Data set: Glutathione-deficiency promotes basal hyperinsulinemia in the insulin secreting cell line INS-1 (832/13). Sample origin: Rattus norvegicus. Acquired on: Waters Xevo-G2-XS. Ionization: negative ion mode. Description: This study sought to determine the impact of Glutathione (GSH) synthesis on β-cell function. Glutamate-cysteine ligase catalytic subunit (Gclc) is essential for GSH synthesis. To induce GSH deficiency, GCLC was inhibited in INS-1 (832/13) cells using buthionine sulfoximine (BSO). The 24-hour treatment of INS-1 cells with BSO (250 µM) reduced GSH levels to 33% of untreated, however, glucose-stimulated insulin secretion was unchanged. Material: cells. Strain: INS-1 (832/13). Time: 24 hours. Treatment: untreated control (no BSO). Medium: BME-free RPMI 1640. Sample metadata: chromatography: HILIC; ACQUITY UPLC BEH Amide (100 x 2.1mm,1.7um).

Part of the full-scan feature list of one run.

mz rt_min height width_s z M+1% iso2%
286.914 9.48 8.3e3 3 - - -
173.956 9.49 1.8e4 57 - - -
258.922 9.51 4.7e3 20 - - -
178.983 9.52 4.7e3 59 - - -
286.910 9.52 8.6e3 3 - - -
196.993 9.54 4.4e4 63 - - -
256.962 9.55 1.6e4 47 - - -
233.923 9.55 1.2e4 27 - - -
294.884 9.55 8.5e3 57 1 18 13
293.890 9.55 6.6e3 40 - - -
292.891 9.55 3.7e4 40 - - -
274.879 9.55 1.3e4 11 - - -
352.854 9.55 4.6e3 4 - - -
156.943 9.56 5.4e3 63 - - -
310.901 9.56 8.1e3 44 1 20 -
221.028 9.57 5.5e3 7 - - -
370.868 9.57 9.8e3 36 1 23 -
336.898 9.57 6.8e3 46 - - -
214.913 9.58 6.8e3 56 - - -
221.031 9.58 5.7e3 4 1 23 -
274.879 9.59 1.1e4 8 - - -
208.933 9.63 1.1e4 67 - - -
210.931 9.64 4.7e3 66 - - -
221.031 9.64 5.2e3 12 - - -
286.914 9.65 8.3e3 7 - - -
470.285 9.69 6.1e3 3 - - -
297.153 9.69 1.5e4 15 - - -
265.146 9.70 1.1e4 18 - - -
421.226 9.70 1.0e4 12 1 20 -
382.235 9.70 8.5e3 11 - - -
473.282 9.70 5.4e3 12 - - -
337.204 9.71 4.0e4 9 1 15 -
293.179 9.71 3.2e4 10 - - -
557.335 9.71 7.3e3 12 1 30 12
183.011 9.71 6.0e3 12 - - -
321.210 9.71 5.6e3 10 1 20 -
425.257 9.71 3.9e4 10 1 19 8
513.310 9.71 1.5e4 11 1 26 -
325.512 9.71 9.7e3 6 1 14 -
307.194 9.71 7.6e3 10 1 19 -
381.232 9.72 4.7e4 10 - - -
469.284 9.72 2.6e4 10 1 24 8
341.200 9.72 1.7e4 8 - - -
417.210 9.72 5.2e3 10 - - -
294.181 9.72 4.6e3 7 - - -
282.251 9.75 9.6e3 5 - - -
269.249 9.75 9.0e3 6 1 23 -
255.395 9.76 6.9e3 8 - - -
281.247 9.77 5.7e4 8 - - -
295.263 9.78 2.7e4 20 - - -
282.254 9.78 8.9e3 2 - - -
269.249 9.80 8.6e3 14 - - -
296.267 9.80 5.2e3 19 - - -
282.251 9.82 7.8e3 9 - - -
248.973 9.89 6.0e4 41 - - -
212.223 10.01 3.3e4 44 - - -
212.339 10.01 1.0e4 17 - - -
300.952 10.01 4.6e3 49 - - -
95.978 10.07 1.8e4 31 - - -
96.976 10.07 1.4e4 29 - - -
174.954 10.07 9.9e3 18 - - -
214.913 10.08 6.6e3 24 1 14 20
140.998 10.08 4.9e3 36 1 10 -
136.936 10.08 4.6e3 51 - - -
221.031 10.09 2.3e4 13 - - -
155.946 10.09 1.2e4 28 - - -
77.968 10.09 7.1e3 31 - - -
166.982 10.09 5.0e3 10 - - -
242.101 10.09 6.0e3 7 - - -
173.956 10.10 1.2e4 17 - - -
265.149 10.10 8.6e3 6 - - -
381.231 10.10 4.6e3 80 1 26 -
92.963 10.11 7.8e3 37 1 7 -
78.960 10.11 7.0e3 23 - - -
269.249 10.11 5.2e3 4 - - -
256.962 10.12 1.7e4 15 - - -
232.925 10.13 2.7e4 22 - - -
242.104 10.14 5.2e3 3 - - -
248.079 10.18 5.0e3 39 - - -
269.249 10.18 7.9e3 9 - - -
265.146 10.21 1.0e4 12 - - -
282.251 10.22 6.8e3 26 - - -
254.983 10.24 6.6e3 41 - - -
256.962 10.30 1.1e4 15 - - -
269.246 10.31 6.1e3 2 - - -
426.021 10.33 4.8e3 24 - - -
256.958 10.34 9.4e3 3 - - -
269.249 10.36 6.4e3 10 - - -
242.104 10.38 4.8e3 8 - - -
221.031 10.39 1.0e4 6 - - -
327.183 10.45 7.3e3 26 - - -
221.028 10.47 8.8e3 4 - - -
242.101 10.47 4.8e3 7 - - -
341.199 10.51 4.6e3 16 - - -
221.031 10.52 8.9e3 5 - - -
238.094 10.55 4.8e3 5 - - -
221.028 10.59 7.9e3 2 - - -
256.962 10.60 7.7e3 13 - - -
135.943 10.62 9.4e3 73 - - -
238.094 10.63 4.8e3 10 - - -
